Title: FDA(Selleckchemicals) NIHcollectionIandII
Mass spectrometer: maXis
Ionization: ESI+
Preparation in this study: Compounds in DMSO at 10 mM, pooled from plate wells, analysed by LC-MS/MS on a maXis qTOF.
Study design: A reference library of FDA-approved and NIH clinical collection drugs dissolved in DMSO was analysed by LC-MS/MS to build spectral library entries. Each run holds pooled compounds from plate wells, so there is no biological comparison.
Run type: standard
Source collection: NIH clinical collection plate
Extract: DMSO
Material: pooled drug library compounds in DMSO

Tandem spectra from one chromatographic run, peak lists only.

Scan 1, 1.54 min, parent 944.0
237.0=7 696.6=8 862.7=10 943.7=7 944.0=100 944.2=9

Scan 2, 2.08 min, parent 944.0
460.6=6 497.9=6 639.0=8 690.8=11 751.6=6 856.6=5 944.0=100 944.2=5

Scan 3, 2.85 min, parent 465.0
182.6=11 253.1=10 264.0=55 266.0=12 272.7=14 282.0=100 283.0=23 284.0=53 292.0=77 294.0=24
370.9=10 402.8=11 403.4=10 465.0=92

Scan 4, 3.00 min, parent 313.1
105.0=4 220.0=5 225.9=4 241.1=4 246.9=4 247.8=4 248.9=4 255.0=4 271.1=5 285.0=5
288.1=4 295.0=5 304.5=4 313.1=100

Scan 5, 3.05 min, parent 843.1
155.0=3 195.1=4 216.1=13 222.0=7 226.0=3 245.0=5 266.0=4 273.0=4 405.0=12 433.0=100
433.1=6 434.0=21 434.1=4 435.0=20

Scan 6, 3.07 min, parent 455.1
135.1=1 206.1=5 216.1=2 238.1=2 240.1=2 261.0=4 271.0=2 272.0=3 330.1=1 358.1=17
359.1=4 360.1=2 427.1=1 455.1=100

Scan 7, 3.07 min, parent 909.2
248.1=5 294.0=5 380.1=14 382.1=5 455.1=28 456.1=10 457.1=6 471.1=6 473.1=7 477.1=100
478.1=27 479.1=18 906.2=8 909.2=30

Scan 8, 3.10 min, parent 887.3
276.0=17 298.0=12 299.0=8 356.1=7 358.1=7 380.1=7 386.0=8 455.1=100 456.1=27 457.1=13
458.1=10 621.0=8 631.6=8 884.2=8

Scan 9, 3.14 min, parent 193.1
75.3=3 128.8=4 129.3=4 129.4=4 138.1=4 139.1=4 140.1=3 150.9=4 154.0=5 164.1=25
165.1=8 166.1=7 174.1=4 193.1=100

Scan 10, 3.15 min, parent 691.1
312.1=15 374.0=21 376.0=100 377.0=27 378.0=64 379.0=20 392.0=60 393.0=15 394.0=34 396.0=20
402.0=18 404.0=17 689.1=34 691.1=27

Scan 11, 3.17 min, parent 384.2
63.7=6 100.1=18 128.1=6 216.0=5 223.0=35 224.0=9 267.1=32 268.1=6 271.1=6 340.2=10
341.2=6 363.5=6 382.2=100 384.2=33

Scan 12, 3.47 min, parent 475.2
237.1=3 249.0=3 319.1=4 382.3=3 434.2=3 457.0=4 475.2=100 475.3=3 475.4=3 475.5=2

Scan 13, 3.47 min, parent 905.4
121.1=5 249.1=5 253.1=10 291.1=7 299.1=5 319.1=8 337.1=13 355.2=8 413.2=11 433.2=14
453.2=100 454.2=24 455.2=7 905.4=5

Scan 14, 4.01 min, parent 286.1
50.6=6 89.1=7 94.0=6 100.1=7 114.8=7 121.0=9 128.8=6 149.0=11 185.0=15 187.0=7
202.0=63 242.1=6 244.1=100 286.1=46

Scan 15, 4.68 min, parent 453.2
311.2=5 347.2=7 368.8=5 374.2=5 453.2=100 453.2=4

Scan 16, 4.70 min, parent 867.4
63.3=11 227.0=12 318.4=7 419.9=9 453.2=100 453.5=6 454.2=70 455.2=15 456.2=10 490.8=6
519.8=7 592.8=7 732.2=9 818.5=6

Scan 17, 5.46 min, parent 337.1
109.1=8 134.0=10 199.7=9 209.0=7 254.2=8 264.4=7 268.9=7 299.1=7 320.2=7 335.1=9
335.2=5 337.1=100 337.1=9 337.2=10

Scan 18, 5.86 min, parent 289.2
109.0=7 143.8=7 149.2=9 177.0=15 197.0=6 202.0=9 214.8=7 228.9=8 233.1=33 234.1=12
251.1=11 270.2=7 287.2=7 289.2=100

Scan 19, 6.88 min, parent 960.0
134.0=6 226.9=6 585.2=8 618.7=8 651.3=7 655.0=6 660.8=6 691.2=8 714.3=7 838.6=7
839.2=8 867.4=8 869.7=8 960.0=100

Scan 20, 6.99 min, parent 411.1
179.0=3 184.1=3 193.1=3 236.1=2 238.2=3 291.7=3 301.1=3 303.9=2 331.9=2 337.6=3
367.9=3 371.0=3 387.2=3 411.1=100

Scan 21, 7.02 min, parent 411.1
68.7=2 82.0=2 153.9=2 230.0=2 298.6=2 301.1=3 301.1=7 302.1=2 338.1=3 344.2=3
370.2=2 371.2=3 394.2=2 411.1=100

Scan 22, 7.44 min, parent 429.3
170.1=9 227.0=19 227.9=6 294.9=7 317.2=6 384.9=6 385.2=7 400.9=7 401.2=8 410.3=6
424.4=6 427.3=5 429.3=100 429.6=6

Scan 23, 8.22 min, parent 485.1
216.9=2 234.1=2 246.0=2 268.1=1 307.9=1 378.6=2 387.2=2 407.1=2 420.4=1 442.6=2
482.8=2 482.8=2 483.3=2 485.1=100

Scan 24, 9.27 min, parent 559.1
226.9=2 301.2=3 356.1=2 373.1=2 382.3=2 416.0=2 453.2=2 488.3=2 502.6=2 556.3=2
559.0=3 559.1=100 559.4=3 559.5=2

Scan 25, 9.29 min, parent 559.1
188.1=2 205.0=3 220.9=2 354.9=2 358.9=2 373.1=3 422.8=2 425.9=2 526.3=2 537.2=2
538.3=2 557.3=2 559.0=2 559.1=100

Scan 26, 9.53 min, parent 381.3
145.9=5 201.0=4 216.9=5 227.0=6 243.9=5 341.2=4 344.1=6 377.6=5 379.2=5 381.1=5
381.2=4 381.3=100 381.4=5

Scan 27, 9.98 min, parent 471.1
116.1=10 172.1=52 174.0=8 174.1=8 201.0=9 230.9=10 235.5=11 264.9=8 268.0=9 287.0=12
366.4=9 469.3=9 471.1=100 471.3=17

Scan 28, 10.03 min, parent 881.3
159.0=9 172.0=11 172.1=24 180.1=10 226.9=19 294.9=10 336.8=10 336.9=9 471.1=100 472.1=21
473.1=48 475.1=9 479.4=13 881.6=14

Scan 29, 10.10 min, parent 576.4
227.0=15 243.9=7 362.9=5 385.4=6 437.2=6 438.1=6 439.2=6 439.8=7 442.9=8 450.3=7
573.4=8 574.4=9 576.4=100 576.5=7

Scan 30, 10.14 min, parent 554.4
133.1=8 216.9=8 226.9=7 242.4=7 336.3=7 397.7=7 420.9=11 537.9=7 544.4=7 551.3=10
551.4=8 554.3=10 554.4=100 554.4=8
